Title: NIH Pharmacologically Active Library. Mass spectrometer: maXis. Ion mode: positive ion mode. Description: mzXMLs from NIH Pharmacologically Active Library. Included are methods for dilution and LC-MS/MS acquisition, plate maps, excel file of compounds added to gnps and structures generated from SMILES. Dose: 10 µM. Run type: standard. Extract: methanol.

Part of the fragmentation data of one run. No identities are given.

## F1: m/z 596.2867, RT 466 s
mz 145.009 | intensity 8
mz 215.084 | intensity 10
mz 257.112 | intensity 7
mz 309.144 | intensity 8
mz 310.297 | intensity 7
mz 376.104 | intensity 8
mz 376.182 | intensity 10
mz 390.392 | intensity 10
mz 401.286 | intensity 7
mz 416.267 | intensity 9
mz 454.817 | intensity 9
mz 497.284 | intensity 10
mz 499.326 | intensity 8
mz 536.116 | intensity 8
mz 536.305 | intensity 9
mz 538.307 | intensity 8
mz 593.556 | intensity 10
mz 596.291 | intensity 100

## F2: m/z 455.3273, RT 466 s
mz 109.065 | intensity 9
mz 124.112 | intensity 12
mz 147.100 | intensity 8
mz 162.970 | intensity 14
mz 179.136 | intensity 8
mz 220.108 | intensity 8
mz 236.183 | intensity 10
mz 257.153 | intensity 8
mz 290.210 | intensity 12
mz 310.279 | intensity 12
mz 338.986 | intensity 9
mz 346.222 | intensity 7
mz 409.328 | intensity 7
mz 411.303 | intensity 11
mz 436.299 | intensity 10
mz 453.354 | intensity 7
mz 453.417 | intensity 8
mz 455.328 | intensity 100

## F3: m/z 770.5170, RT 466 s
mz 108.082 | intensity 100
mz 109.081 | intensity 29
mz 117.088 | intensity 13
mz 158.962 | intensity 13
mz 226.954 | intensity 21
mz 229.001 | intensity 15
mz 383.131 | intensity 14
mz 438.784 | intensity 15
mz 439.203 | intensity 19
mz 515.284 | intensity 13
mz 551.349 | intensity 15
mz 617.391 | intensity 14
mz 672.066 | intensity 13
mz 685.424 | intensity 34
mz 687.429 | intensity 15
mz 725.383 | intensity 16
mz 767.479 | intensity 17
mz 767.887 | intensity 13

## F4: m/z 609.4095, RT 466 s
mz 98.053 | intensity 24
mz 117.094 | intensity 24
mz 147.114 | intensity 25
mz 222.937 | intensity 24
mz 223.204 | intensity 22
mz 235.969 | intensity 35
mz 241.950 | intensity 29
mz 242.951 | intensity 22
mz 255.162 | intensity 34
mz 295.144 | intensity 27
mz 439.235 | intensity 22
mz 496.275 | intensity 22
mz 523.371 | intensity 24
mz 547.224 | intensity 23
mz 592.286 | intensity 29
mz 606.397 | intensity 38
mz 606.500 | intensity 25
mz 609.408 | intensity 100

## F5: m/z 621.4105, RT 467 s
mz 117.873 | intensity 24
mz 134.101 | intensity 21
mz 242.958 | intensity 20
mz 242.979 | intensity 33
mz 246.157 | intensity 32
mz 300.012 | intensity 22
mz 330.212 | intensity 22
mz 341.207 | intensity 21
mz 359.879 | intensity 26
mz 371.237 | intensity 26
mz 428.287 | intensity 29
mz 460.322 | intensity 24
mz 509.522 | intensity 20
mz 537.393 | intensity 23
mz 580.464 | intensity 20
mz 588.485 | intensity 23
mz 618.920 | intensity 24
mz 621.419 | intensity 100

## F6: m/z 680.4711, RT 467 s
mz 251.047 | intensity 5
mz 307.111 | intensity 6
mz 327.078 | intensity 10
mz 328.081 | intensity 4
mz 383.141 | intensity 63
mz 384.143 | intensity 15
mz 439.203 | intensity 80
mz 440.208 | intensity 30
mz 495.264 | intensity 100
mz 496.268 | intensity 32
mz 497.273 | intensity 11
mz 551.329 | intensity 48
mz 552.332 | intensity 16
mz 553.332 | intensity 7
mz 607.389 | intensity 34
mz 608.395 | intensity 19
mz 663.451 | intensity 11
mz 664.453 | intensity 8

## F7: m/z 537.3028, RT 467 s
mz 149.134 | intensity 9
mz 177.170 | intensity 9
mz 183.863 | intensity 9
mz 184.990 | intensity 9
mz 199.094 | intensity 10
mz 217.194 | intensity 10
mz 260.869 | intensity 9
mz 302.815 | intensity 8
mz 308.110 | intensity 9
mz 447.436 | intensity 12
mz 492.324 | intensity 11
mz 498.276 | intensity 8
mz 523.786 | intensity 10
mz 524.397 | intensity 10
mz 530.669 | intensity 8
mz 534.472 | intensity 11
mz 535.420 | intensity 9
mz 537.308 | intensity 100

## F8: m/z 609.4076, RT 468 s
mz 124.936 | intensity 15
mz 206.191 | intensity 17
mz 225.055 | intensity 24
mz 242.961 | intensity 15
mz 260.047 | intensity 15
mz 271.927 | intensity 17
mz 363.259 | intensity 15
mz 375.152 | intensity 21
mz 389.147 | intensity 17
mz 420.016 | intensity 15
mz 441.219 | intensity 21
mz 442.235 | intensity 21
mz 456.963 | intensity 15
mz 605.391 | intensity 20
mz 606.426 | intensity 16
mz 607.339 | intensity 15
mz 607.389 | intensity 17
mz 609.407 | intensity 100

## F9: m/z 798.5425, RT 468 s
mz 122.087 | intensity 25
mz 133.077 | intensity 34
mz 134.097 | intensity 34
mz 136.112 | intensity 100
mz 137.107 | intensity 29
mz 139.115 | intensity 23
mz 141.077 | intensity 22
mz 226.961 | intensity 22
mz 313.200 | intensity 23
mz 365.162 | intensity 23
mz 384.149 | intensity 24
mz 439.202 | intensity 32
mz 476.132 | intensity 24
mz 495.272 | intensity 38
mz 551.319 | intensity 33
mz 686.450 | intensity 21
mz 795.525 | intensity 37
mz 796.539 | intensity 23

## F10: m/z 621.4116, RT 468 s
mz 148.925 | intensity 59
mz 168.931 | intensity 56
mz 173.127 | intensity 51
mz 176.141 | intensity 55
mz 234.153 | intensity 78
mz 245.003 | intensity 69
mz 248.116 | intensity 53
mz 255.955 | intensity 62
mz 277.346 | intensity 73
mz 330.202 | intensity 64
mz 411.145 | intensity 59
mz 454.278 | intensity 58
mz 589.737 | intensity 58
mz 592.393 | intensity 53
mz 598.367 | intensity 66
mz 619.392 | intensity 67
mz 619.437 | intensity 100
mz 619.867 | intensity 53

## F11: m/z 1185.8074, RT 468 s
mz 91.928 | intensity 10
mz 259.948 | intensity 9
mz 314.850 | intensity 9
mz 337.186 | intensity 9
mz 346.796 | intensity 9
mz 356.173 | intensity 9
mz 449.776 | intensity 13
mz 455.764 | intensity 9
mz 510.426 | intensity 12
mz 519.445 | intensity 11
mz 523.378 | intensity 100
mz 524.384 | intensity 34
mz 525.387 | intensity 34
mz 684.304 | intensity 11
mz 685.428 | intensity 41
mz 686.444 | intensity 14
mz 687.449 | intensity 10
mz 752.757 | intensity 14

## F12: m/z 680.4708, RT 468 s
mz 147.117 | intensity 5
mz 251.042 | intensity 6
mz 307.108 | intensity 8
mz 327.076 | intensity 20
mz 328.083 | intensity 4
mz 383.139 | intensity 46
mz 384.140 | intensity 10
mz 439.202 | intensity 83
mz 440.206 | intensity 23
mz 441.208 | intensity 6
mz 495.264 | intensity 100
mz 496.268 | intensity 33
mz 497.271 | intensity 10
mz 551.330 | intensity 36
mz 552.326 | intensity 10
mz 607.386 | intensity 20
mz 608.383 | intensity 10
mz 664.457 | intensity 5

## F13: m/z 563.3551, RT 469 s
mz 111.904 | intensity 32
mz 163.046 | intensity 30
mz 167.084 | intensity 45
mz 179.071 | intensity 100
mz 181.127 | intensity 46
mz 197.082 | intensity 95
mz 240.961 | intensity 35
mz 279.082 | intensity 31
mz 366.654 | intensity 35
mz 391.205 | intensity 28
mz 406.297 | intensity 29
mz 451.232 | intensity 40
mz 505.328 | intensity 36
mz 554.844 | intensity 32
mz 560.387 | intensity 64
mz 561.365 | intensity 32
mz 561.410 | intensity 32
mz 561.620 | intensity 30

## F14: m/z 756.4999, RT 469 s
mz 94.064 | intensity 64
mz 95.059 | intensity 32
mz 108.045 | intensity 28
mz 108.086 | intensity 35
mz 176.149 | intensity 34
mz 255.274 | intensity 28
mz 308.088 | intensity 37
mz 359.882 | intensity 38
mz 362.822 | intensity 28
mz 380.130 | intensity 29
mz 383.139 | intensity 30
mz 433.659 | intensity 39
mz 647.390 | intensity 28
mz 685.424 | intensity 100
mz 686.426 | intensity 81
mz 687.438 | intensity 42
mz 753.543 | intensity 32
mz 754.474 | intensity 29

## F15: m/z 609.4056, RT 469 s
mz 164.953 | intensity 80
mz 170.217 | intensity 80
mz 199.051 | intensity 67
mz 216.195 | intensity 75
mz 234.101 | intensity 80
mz 237.985 | intensity 72
mz 242.956 | intensity 82
mz 278.099 | intensity 83
mz 346.792 | intensity 78
mz 363.152 | intensity 67
mz 369.199 | intensity 70
mz 379.226 | intensity 87
mz 441.248 | intensity 70
mz 445.249 | intensity 67
mz 564.388 | intensity 67
mz 606.368 | intensity 80
mz 607.362 | intensity 92
mz 607.882 | intensity 100

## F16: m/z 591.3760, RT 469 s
mz 165.086 | intensity 31
mz 229.206 | intensity 32
mz 250.882 | intensity 26
mz 266.984 | intensity 28
mz 295.924 | intensity 27
mz 308.218 | intensity 38
mz 324.003 | intensity 36
mz 342.160 | intensity 28
mz 347.181 | intensity 27
mz 356.180 | intensity 40
mz 400.206 | intensity 30
mz 409.823 | intensity 26
mz 451.280 | intensity 32
mz 573.412 | intensity 29
mz 575.545 | intensity 30
mz 589.419 | intensity 36
mz 589.737 | intensity 36
mz 591.380 | intensity 100

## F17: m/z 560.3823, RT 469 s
mz 105.070 | intensity 50
mz 107.083 | intensity 45
mz 150.130 | intensity 47
mz 161.009 | intensity 44
mz 179.067 | intensity 42
mz 206.053 | intensity 44
mz 331.189 | intensity 42
mz 336.138 | intensity 68
mz 361.012 | intensity 43
mz 391.220 | intensity 96
mz 448.256 | intensity 50
mz 451.219 | intensity 63
mz 495.276 | intensity 79
mz 501.387 | intensity 48
mz 513.795 | intensity 52
mz 558.372 | intensity 98
mz 558.629 | intensity 56
mz 560.380 | intensity 100

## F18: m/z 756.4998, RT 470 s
mz 94.065 | intensity 23
mz 97.076 | intensity 17
mz 115.078 | intensity 15
mz 144.040 | intensity 14
mz 149.040 | intensity 15
mz 173.132 | intensity 18
mz 261.082 | intensity 15
mz 324.233 | intensity 15
mz 402.240 | intensity 15
mz 608.380 | intensity 15
mz 626.421 | intensity 14
mz 647.417 | intensity 17
mz 663.452 | intensity 17
mz 685.430 | intensity 100
mz 686.435 | intensity 53
mz 687.438 | intensity 36
mz 700.941 | intensity 14
mz 756.497 | intensity 14

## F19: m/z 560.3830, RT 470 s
mz 119.088 | intensity 37
mz 164.031 | intensity 39
mz 197.149 | intensity 37
mz 207.069 | intensity 36
mz 260.127 | intensity 35
mz 299.169 | intensity 36
mz 336.156 | intensity 40
mz 339.218 | intensity 32
mz 356.234 | intensity 38
mz 404.026 | intensity 39
mz 415.216 | intensity 47
mz 446.249 | intensity 100
mz 451.239 | intensity 37
mz 495.283 | intensity 35
mz 498.375 | intensity 37
mz 557.652 | intensity 37
mz 558.364 | intensity 49
mz 560.384 | intensity 84

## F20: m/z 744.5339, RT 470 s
mz 187.077 | intensity 40
mz 189.094 | intensity 37
mz 205.089 | intensity 39
mz 223.090 | intensity 48
mz 233.077 | intensity 43
mz 249.152 | intensity 45
mz 251.097 | intensity 100
mz 272.124 | intensity 43
mz 305.172 | intensity 45
mz 417.287 | intensity 40
mz 495.271 | intensity 42
mz 515.319 | intensity 53
mz 551.316 | intensity 36
mz 628.445 | intensity 39
mz 685.448 | intensity 67
mz 687.482 | intensity 51
mz 688.465 | intensity 46
mz 744.534 | intensity 73

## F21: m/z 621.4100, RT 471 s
mz 117.094 | intensity 13
mz 175.042 | intensity 13
mz 185.890 | intensity 12
mz 215.090 | intensity 13
mz 226.898 | intensity 13
mz 236.918 | intensity 15
mz 240.998 | intensity 12
mz 252.072 | intensity 12
mz 277.058 | intensity 12
mz 296.147 | intensity 17
mz 310.017 | intensity 15
mz 347.197 | intensity 17
mz 387.214 | intensity 12
mz 493.256 | intensity 13
mz 519.287 | intensity 12
mz 541.314 | intensity 13
mz 579.454 | intensity 13
mz 621.417 | intensity 100

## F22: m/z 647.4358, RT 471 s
mz 106.949 | intensity 38
mz 133.984 | intensity 43
mz 158.968 | intensity 45
mz 161.093 | intensity 48
mz 183.826 | intensity 42
mz 211.069 | intensity 56
mz 224.089 | intensity 42
mz 229.116 | intensity 41
mz 234.145 | intensity 40
mz 235.135 | intensity 72
mz 240.961 | intensity 98
mz 281.135 | intensity 41
mz 283.130 | intensity 43
mz 312.985 | intensity 43
mz 474.282 | intensity 57
mz 644.377 | intensity 51
mz 645.419 | intensity 50
mz 647.432 | intensity 100

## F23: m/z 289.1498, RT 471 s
mz 115.051 | intensity 35
mz 120.083 | intensity 100
mz 146.960 | intensity 47
mz 148.089 | intensity 53
mz 150.090 | intensity 50
mz 151.117 | intensity 52
mz 163.021 | intensity 42
mz 167.066 | intensity 55
mz 185.102 | intensity 42
mz 203.121 | intensity 39
mz 211.984 | intensity 29
mz 235.135 | intensity 5
mz 253.091 | intensity 40
mz 258.099 | intensity 50
mz 260.143 | intensity 22
mz 273.149 | intensity 26
mz 287.221 | intensity 35

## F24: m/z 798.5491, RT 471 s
mz 118.050 | intensity 9
mz 134.094 | intensity 18
mz 134.109 | intensity 11
mz 134.127 | intensity 9
mz 136.110 | intensity 100
mz 138.094 | intensity 20
mz 141.077 | intensity 11
mz 250.167 | intensity 9
mz 449.751 | intensity 10
mz 479.748 | intensity 12
mz 495.265 | intensity 16
mz 607.395 | intensity 11
mz 608.394 | intensity 10
mz 685.439 | intensity 18
mz 708.433 | intensity 11
mz 732.478 | intensity 10
mz 795.551 | intensity 17
mz 796.538 | intensity 29

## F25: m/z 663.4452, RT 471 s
mz 147.116 | intensity 5
mz 251.046 | intensity 7
mz 307.108 | intensity 6
mz 327.079 | intensity 30
mz 328.083 | intensity 4
mz 383.141 | intensity 82
mz 384.143 | intensity 13
mz 385.144 | intensity 5
mz 439.203 | intensity 98
mz 440.206 | intensity 34
mz 495.265 | intensity 100
mz 496.268 | intensity 28
mz 497.273 | intensity 5
mz 551.327 | intensity 29
mz 552.331 | intensity 15
mz 553.330 | intensity 6
mz 607.391 | intensity 11
mz 608.394 | intensity 7

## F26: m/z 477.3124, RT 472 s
mz 94.937 | intensity 25
mz 95.084 | intensity 30
mz 107.046 | intensity 25
mz 136.991 | intensity 32
mz 153.057 | intensity 100
mz 154.058 | intensity 27
mz 190.159 | intensity 27
mz 253.069 | intensity 41
mz 282.950 | intensity 25
mz 291.107 | intensity 30
mz 293.762 | intensity 30
mz 307.108 | intensity 37
mz 312.134 | intensity 29
mz 366.193 | intensity 28
mz 474.354 | intensity 26
mz 475.331 | intensity 40
mz 475.399 | intensity 34
mz 477.307 | intensity 75

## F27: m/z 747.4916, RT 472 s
mz 177.091 | intensity 24
mz 187.072 | intensity 36
mz 189.092 | intensity 25
mz 205.088 | intensity 23
mz 215.067 | intensity 25
mz 233.083 | intensity 83
mz 251.094 | intensity 59
mz 269.100 | intensity 28
mz 270.110 | intensity 21
mz 403.204 | intensity 22
mz 515.330 | intensity 22
mz 552.336 | intensity 27
mz 663.493 | intensity 30
mz 687.407 | intensity 19
mz 688.484 | intensity 39
mz 744.536 | intensity 25
mz 745.536 | intensity 19
mz 747.502 | intensity 100

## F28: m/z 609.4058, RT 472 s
mz 61.012 | intensity 13
mz 203.144 | intensity 11
mz 213.043 | intensity 13
mz 217.174 | intensity 13
mz 240.982 | intensity 12
mz 345.945 | intensity 11
mz 375.338 | intensity 13
mz 377.206 | intensity 11
mz 408.315 | intensity 12
mz 441.238 | intensity 11
mz 476.741 | intensity 11
mz 477.289 | intensity 11
mz 570.354 | intensity 12
mz 605.752 | intensity 12
mz 606.391 | intensity 15
mz 607.397 | intensity 11
mz 607.704 | intensity 16
mz 609.412 | intensity 100

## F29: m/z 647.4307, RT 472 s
mz 190.158 | intensity 36
mz 216.141 | intensity 41
mz 223.094 | intensity 58
mz 234.151 | intensity 30
mz 262.143 | intensity 49
mz 265.134 | intensity 28
mz 280.161 | intensity 40
mz 284.148 | intensity 36
mz 362.161 | intensity 32
mz 414.268 | intensity 39
mz 474.271 | intensity 32
mz 474.300 | intensity 41
mz 475.304 | intensity 30
mz 534.312 | intensity 53
mz 586.401 | intensity 68
mz 587.416 | intensity 72
mz 645.444 | intensity 47
mz 647.431 | intensity 100

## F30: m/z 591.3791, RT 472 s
mz 136.110 | intensity 20
mz 231.203 | intensity 17
mz 293.076 | intensity 15
mz 361.172 | intensity 15
mz 380.931 | intensity 18
mz 431.342 | intensity 19
mz 433.370 | intensity 15
mz 479.254 | intensity 27
mz 481.324 | intensity 19
mz 523.314 | intensity 21
mz 529.392 | intensity 16
mz 545.375 | intensity 24
mz 566.870 | intensity 16
mz 588.413 | intensity 25
mz 589.279 | intensity 20
mz 589.421 | intensity 33
mz 589.472 | intensity 15
mz 591.380 | intensity 100

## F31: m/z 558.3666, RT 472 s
mz 127.942 | intensity 39
mz 151.186 | intensity 44
mz 163.110 | intensity 43
mz 165.171 | intensity 58
mz 179.067 | intensity 56
mz 181.140 | intensity 40
mz 236.127 | intensity 75
mz 290.262 | intensity 40
mz 335.122 | intensity 43
mz 336.142 | intensity 40
mz 342.850 | intensity 45
mz 345.238 | intensity 41
mz 388.247 | intensity 75
mz 389.254 | intensity 58
mz 448.261 | intensity 52
mz 500.371 | intensity 65
mz 555.497 | intensity 41
mz 558.366 | intensity 100

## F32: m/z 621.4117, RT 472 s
mz 133.065 | intensity 26
mz 139.075 | intensity 23
mz 213.195 | intensity 21
mz 234.151 | intensity 23
mz 309.163 | intensity 27
mz 311.031 | intensity 22
mz 311.298 | intensity 22
mz 340.343 | intensity 31
mz 427.284 | intensity 27
mz 442.286 | intensity 26
mz 446.511 | intensity 31
mz 448.305 | intensity 23
mz 469.360 | intensity 25
mz 574.368 | intensity 25
mz 618.749 | intensity 29
mz 619.407 | intensity 45
mz 619.502 | intensity 22
mz 621.414 | intensity 100

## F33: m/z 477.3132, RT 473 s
mz 50.069 | intensity 35
mz 126.064 | intensity 27
mz 135.085 | intensity 24
mz 153.056 | intensity 85
mz 154.055 | intensity 24
mz 171.070 | intensity 66
mz 190.123 | intensity 25
mz 190.997 | intensity 24
mz 203.045 | intensity 28
mz 305.182 | intensity 28
mz 307.097 | intensity 24
mz 348.180 | intensity 27
mz 358.125 | intensity 29
mz 366.192 | intensity 33
mz 368.241 | intensity 24
mz 429.289 | intensity 25
mz 475.325 | intensity 100
mz 477.316 | intensity 38

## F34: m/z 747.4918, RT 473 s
mz 121.069 | intensity 22
mz 187.075 | intensity 54
mz 205.085 | intensity 20
mz 206.089 | intensity 23
mz 223.087 | intensity 30
mz 233.079 | intensity 39
mz 251.092 | intensity 83
mz 269.102 | intensity 34
mz 343.184 | intensity 21
mz 403.206 | intensity 28
mz 515.321 | intensity 22
mz 524.257 | intensity 22
mz 572.390 | intensity 21
mz 635.384 | intensity 22
mz 686.445 | intensity 20
mz 687.480 | intensity 60
mz 744.543 | intensity 29
mz 747.500 | intensity 100

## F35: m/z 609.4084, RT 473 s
mz 112.075 | intensity 6
mz 113.095 | intensity 8
mz 188.950 | intensity 6
mz 210.102 | intensity 7
mz 236.131 | intensity 6
mz 240.963 | intensity 8
mz 241.959 | intensity 7
mz 247.076 | intensity 8
mz 270.108 | intensity 6
mz 329.244 | intensity 8
mz 355.824 | intensity 6
mz 357.158 | intensity 6
mz 439.744 | intensity 8
mz 522.803 | intensity 7
mz 580.354 | intensity 6
mz 607.290 | intensity 10
mz 607.427 | intensity 10
mz 609.415 | intensity 100

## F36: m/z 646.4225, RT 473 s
mz 165.053 | intensity 28
mz 232.129 | intensity 24
mz 234.145 | intensity 26
mz 235.134 | intensity 35
mz 244.124 | intensity 25
mz 280.148 | intensity 38
mz 288.693 | intensity 25
mz 313.996 | intensity 24
mz 362.773 | intensity 24
mz 474.279 | intensity 54
mz 526.380 | intensity 32
mz 535.324 | intensity 27
mz 568.400 | intensity 27
mz 586.404 | intensity 50
mz 587.413 | intensity 32
mz 643.431 | intensity 34
mz 644.420 | intensity 49
mz 646.429 | intensity 100

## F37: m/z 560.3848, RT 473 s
mz 66.921 | intensity 18
mz 154.087 | intensity 19
mz 179.069 | intensity 17
mz 190.125 | intensity 54
mz 197.084 | intensity 31
mz 208.135 | intensity 30
mz 218.115 | intensity 26
mz 234.112 | intensity 40
mz 236.130 | intensity 25
mz 254.142 | intensity 27
mz 293.195 | intensity 20
mz 305.175 | intensity 28
mz 322.696 | intensity 17
mz 388.245 | intensity 26
mz 500.368 | intensity 100
mz 501.373 | intensity 20
mz 558.380 | intensity 21
mz 560.391 | intensity 86

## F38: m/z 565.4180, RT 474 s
mz 135.087 | intensity 18
mz 161.063 | intensity 20
mz 169.082 | intensity 24
mz 177.109 | intensity 17
mz 179.061 | intensity 18
mz 197.015 | intensity 22
mz 197.080 | intensity 73
mz 198.083 | intensity 35
mz 207.063 | intensity 17
mz 240.179 | intensity 20
mz 282.283 | intensity 19
mz 283.955 | intensity 21
mz 337.145 | intensity 17
mz 391.215 | intensity 18
mz 451.235 | intensity 18
mz 543.287 | intensity 20
mz 563.377 | intensity 100
mz 565.426 | intensity 78

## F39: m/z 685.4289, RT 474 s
mz 440.206 | intensity 1
mz 496.261 | intensity 1
mz 553.328 | intensity 1
mz 685.435 | intensity 100

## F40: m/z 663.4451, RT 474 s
mz 251.045 | intensity 4
mz 327.077 | intensity 20
mz 328.080 | intensity 3
mz 383.140 | intensity 34
mz 384.143 | intensity 9
mz 439.204 | intensity 54
mz 440.204 | intensity 18
mz 441.221 | intensity 3
mz 495.266 | intensity 100
mz 496.266 | intensity 29
mz 497.268 | intensity 8
mz 551.328 | intensity 43
mz 552.328 | intensity 23
mz 553.339 | intensity 5
mz 607.394 | intensity 18
mz 608.388 | intensity 3
mz 609.415 | intensity 5
mz 663.453 | intensity 6

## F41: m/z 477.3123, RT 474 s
mz 106.015 | intensity 16
mz 125.059 | intensity 56
mz 153.055 | intensity 100
mz 154.056 | intensity 23
mz 171.066 | intensity 96
mz 173.075 | intensity 16
mz 175.018 | intensity 16
mz 182.019 | intensity 16
mz 305.169 | intensity 25
mz 306.181 | intensity 21
mz 328.143 | intensity 16
mz 347.175 | intensity 30
mz 365.194 | intensity 35
mz 417.289 | intensity 22
mz 418.300 | intensity 31
mz 470.546 | intensity 17
mz 475.318 | intensity 23
mz 477.319 | intensity 64

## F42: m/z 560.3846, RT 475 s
mz 148.110 | intensity 28
mz 161.085 | intensity 28
mz 163.111 | intensity 48
mz 179.070 | intensity 44
mz 190.128 | intensity 35
mz 236.126 | intensity 52
mz 254.136 | intensity 33
mz 266.136 | intensity 27
mz 303.148 | intensity 39
mz 336.136 | intensity 36
mz 388.247 | intensity 53
mz 442.980 | intensity 30
mz 448.265 | intensity 51
mz 500.363 | intensity 39
mz 501.359 | intensity 33
mz 503.326 | intensity 31
mz 558.375 | intensity 44
mz 560.386 | intensity 100

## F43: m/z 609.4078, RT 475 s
mz 116.851 | intensity 14
mz 133.082 | intensity 14
mz 149.047 | intensity 23
mz 158.091 | intensity 14
mz 234.135 | intensity 11
mz 324.128 | intensity 14
mz 337.226 | intensity 12
mz 355.077 | intensity 16
mz 369.210 | intensity 11
mz 415.269 | intensity 18
mz 422.409 | intensity 12
mz 477.317 | intensity 12
mz 503.069 | intensity 14
mz 546.373 | intensity 12
mz 567.485 | intensity 15
mz 606.873 | intensity 12
mz 607.405 | intensity 14
mz 609.416 | intensity 100

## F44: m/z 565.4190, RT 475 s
mz 134.065 | intensity 29
mz 151.078 | intensity 30
mz 179.069 | intensity 55
mz 197.073 | intensity 32
mz 197.105 | intensity 29
mz 201.869 | intensity 34
mz 225.904 | intensity 31
mz 231.853 | intensity 27
mz 239.079 | intensity 33
mz 283.254 | intensity 31
mz 331.181 | intensity 28
mz 337.095 | intensity 27
mz 369.198 | intensity 27
mz 474.206 | intensity 29
mz 502.379 | intensity 29
mz 563.369 | intensity 100
mz 563.437 | intensity 29
mz 563.514 | intensity 31

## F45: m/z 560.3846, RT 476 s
mz 133.106 | intensity 28
mz 143.015 | intensity 26
mz 163.134 | intensity 24
mz 190.117 | intensity 35
mz 236.129 | intensity 100
mz 252.130 | intensity 41
mz 258.106 | intensity 28
mz 278.129 | intensity 24
mz 288.160 | intensity 27
mz 336.131 | intensity 27
mz 388.245 | intensity 43
mz 419.221 | intensity 24
mz 438.210 | intensity 33
mz 448.269 | intensity 50
mz 449.273 | intensity 29
mz 500.361 | intensity 66
mz 557.471 | intensity 28
mz 560.390 | intensity 91

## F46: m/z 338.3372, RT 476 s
mz 107.083 | intensity 27
mz 109.105 | intensity 21
mz 111.078 | intensity 28
mz 124.863 | intensity 29
mz 125.134 | intensity 26
mz 134.088 | intensity 28
mz 152.142 | intensity 28
mz 184.120 | intensity 27
mz 184.891 | intensity 20
mz 194.926 | intensity 21
mz 209.001 | intensity 22
mz 209.163 | intensity 23
mz 239.138 | intensity 29
mz 254.102 | intensity 32
mz 256.261 | intensity 100
mz 257.258 | intensity 25
mz 306.185 | intensity 26
mz 324.165 | intensity 24

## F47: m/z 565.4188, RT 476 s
mz 129.985 | intensity 17
mz 203.871 | intensity 17
mz 206.958 | intensity 17
mz 221.155 | intensity 23
mz 244.991 | intensity 17
mz 245.193 | intensity 19
mz 273.986 | intensity 17
mz 296.202 | intensity 20
mz 311.319 | intensity 20
mz 312.327 | intensity 18
mz 332.300 | intensity 19
mz 368.356 | intensity 21
mz 483.470 | intensity 19
mz 498.367 | intensity 19
mz 503.325 | intensity 23
mz 562.455 | intensity 19
mz 563.380 | intensity 100
mz 565.424 | intensity 85

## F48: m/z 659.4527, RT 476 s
mz 307.111 | intensity 10
mz 327.079 | intensity 31
mz 328.090 | intensity 12
mz 333.145 | intensity 14
mz 334.137 | intensity 10
mz 353.202 | intensity 14
mz 358.246 | intensity 9
mz 383.145 | intensity 28
mz 418.268 | intensity 16
mz 439.202 | intensity 66
mz 440.211 | intensity 16
mz 465.322 | intensity 10
mz 495.263 | intensity 100
mz 551.322 | intensity 54
mz 552.373 | intensity 9
mz 599.449 | intensity 14
mz 607.389 | intensity 12
mz 659.461 | intensity 29

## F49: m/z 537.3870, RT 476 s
mz 162.125 | intensity 59
mz 184.891 | intensity 63
mz 190.133 | intensity 66
mz 190.159 | intensity 53
mz 190.862 | intensity 53
mz 209.076 | intensity 57
mz 213.125 | intensity 57
mz 219.167 | intensity 54
mz 236.124 | intensity 100
mz 324.828 | intensity 68
mz 325.819 | intensity 62
mz 369.203 | intensity 83
mz 397.795 | intensity 74
mz 425.225 | intensity 54
mz 479.352 | intensity 58
mz 513.954 | intensity 68
mz 519.319 | intensity 54
mz 535.313 | intensity 79

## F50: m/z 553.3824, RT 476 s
mz 121.067 | intensity 47
mz 158.960 | intensity 41
mz 167.038 | intensity 36
mz 228.132 | intensity 41
mz 236.125 | intensity 56
mz 279.149 | intensity 45
mz 310.122 | intensity 43
mz 312.707 | intensity 39
mz 313.175 | intensity 84
mz 314.180 | intensity 40
mz 391.290 | intensity 100
mz 414.236 | intensity 39
mz 443.501 | intensity 38
mz 444.285 | intensity 39
mz 461.276 | intensity 36
mz 489.247 | intensity 39
mz 506.334 | intensity 36
mz 551.323 | intensity 89

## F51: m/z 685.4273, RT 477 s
mz 117.094 | intensity 1
mz 129.995 | intensity 1
mz 327.075 | intensity 1
mz 441.209 | intensity 1
mz 496.268 | intensity 1
mz 497.276 | intensity 1
mz 568.363 | intensity 1
mz 591.498 | intensity 1
mz 597.315 | intensity 1
mz 609.400 | intensity 1
mz 612.969 | intensity 1
mz 643.293 | intensity 1
mz 682.437 | intensity 1
mz 683.430 | intensity 1
mz 683.663 | intensity 1
mz 683.914 | intensity 1
mz 685.435 | intensity 100

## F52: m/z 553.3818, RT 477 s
mz 163.871 | intensity 20
mz 166.090 | intensity 24
mz 180.113 | intensity 23
mz 182.880 | intensity 19
mz 201.073 | intensity 20
mz 205.865 | intensity 19
mz 224.882 | intensity 20
mz 252.148 | intensity 20
mz 253.281 | intensity 22
mz 270.269 | intensity 29
mz 287.241 | intensity 20
mz 313.173 | intensity 40
mz 314.181 | intensity 62
mz 391.282 | intensity 39
mz 536.992 | intensity 27
mz 550.630 | intensity 26
mz 551.322 | intensity 100
mz 551.521 | intensity 21

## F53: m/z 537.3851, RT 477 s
mz 191.126 | intensity 19
mz 206.117 | intensity 12
mz 226.961 | intensity 12
mz 238.179 | intensity 13
mz 253.104 | intensity 13
mz 257.138 | intensity 12
mz 265.049 | intensity 19
mz 388.264 | intensity 12
mz 421.286 | intensity 12
mz 442.252 | intensity 14
mz 446.137 | intensity 14
mz 481.267 | intensity 18
mz 484.218 | intensity 13
mz 495.296 | intensity 100
mz 496.298 | intensity 30
mz 498.282 | intensity 12
mz 523.054 | intensity 13
mz 535.312 | intensity 16

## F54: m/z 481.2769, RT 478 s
mz 111.081 | intensity 35
mz 133.984 | intensity 32
mz 184.888 | intensity 31
mz 212.132 | intensity 32
mz 217.027 | intensity 28
mz 251.185 | intensity 31
mz 252.142 | intensity 32
mz 275.127 | intensity 27
mz 300.075 | intensity 42
mz 313.200 | intensity 37
mz 322.297 | intensity 29
mz 355.220 | intensity 32
mz 367.203 | intensity 36
mz 371.791 | intensity 32
mz 424.281 | intensity 34
mz 479.238 | intensity 27
mz 479.329 | intensity 50
mz 481.277 | intensity 100

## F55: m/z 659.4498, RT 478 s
mz 108.047 | intensity 16
mz 184.891 | intensity 14
mz 269.147 | intensity 13
mz 300.751 | intensity 14
mz 327.081 | intensity 34
mz 335.264 | intensity 22
mz 353.213 | intensity 29
mz 383.142 | intensity 62
mz 439.204 | intensity 73
mz 443.323 | intensity 14
mz 465.326 | intensity 19
mz 487.304 | intensity 17
mz 495.262 | intensity 100
mz 496.274 | intensity 17
mz 549.331 | intensity 31
mz 551.328 | intensity 49
mz 577.445 | intensity 16
mz 656.452 | intensity 13

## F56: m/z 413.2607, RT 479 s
mz 121.089 | intensity 18
mz 133.078 | intensity 25
mz 161.131 | intensity 22
mz 171.004 | intensity 19
mz 172.013 | intensity 17
mz 180.137 | intensity 21
mz 189.020 | intensity 77
mz 190.027 | intensity 20
mz 212.039 | intensity 20
mz 247.126 | intensity 20
mz 269.027 | intensity 19
mz 294.120 | intensity 19
mz 300.165 | intensity 18
mz 301.093 | intensity 22
mz 301.139 | intensity 100
mz 302.148 | intensity 46
mz 363.092 | intensity 23
mz 393.222 | intensity 21

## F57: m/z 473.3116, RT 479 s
mz 147.117 | intensity 12
mz 155.023 | intensity 13
mz 170.196 | intensity 9
mz 171.010 | intensity 9
mz 173.948 | intensity 9
mz 249.067 | intensity 100
mz 250.073 | intensity 37
mz 277.980 | intensity 9
mz 284.133 | intensity 9
mz 305.130 | intensity 98
mz 306.132 | intensity 14
mz 306.181 | intensity 9
mz 324.358 | intensity 9
mz 361.193 | intensity 100
mz 362.194 | intensity 50
mz 363.211 | intensity 8
mz 417.251 | intensity 20
mz 471.325 | intensity 10

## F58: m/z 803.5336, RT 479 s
mz 189.015 | intensity 5
mz 301.138 | intensity 16
mz 413.265 | intensity 100
mz 414.267 | intensity 16
mz 415.275 | intensity 7

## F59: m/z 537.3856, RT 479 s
mz 96.131 | intensity 3
mz 146.083 | intensity 3
mz 167.038 | intensity 4
mz 184.888 | intensity 4
mz 191.107 | intensity 3
mz 197.972 | intensity 3
mz 199.965 | intensity 3
mz 273.795 | intensity 3
mz 320.791 | intensity 3
mz 373.116 | intensity 3
mz 422.103 | intensity 3
mz 494.508 | intensity 3
mz 495.299 | intensity 100
mz 496.302 | intensity 42
mz 497.314 | intensity 12
mz 498.309 | intensity 3
mz 535.328 | intensity 3
mz 537.382 | intensity 4

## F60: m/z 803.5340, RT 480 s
mz 171.008 | intensity 4
mz 301.140 | intensity 15
mz 413.267 | intensity 100
mz 414.270 | intensity 32
mz 415.270 | intensity 5
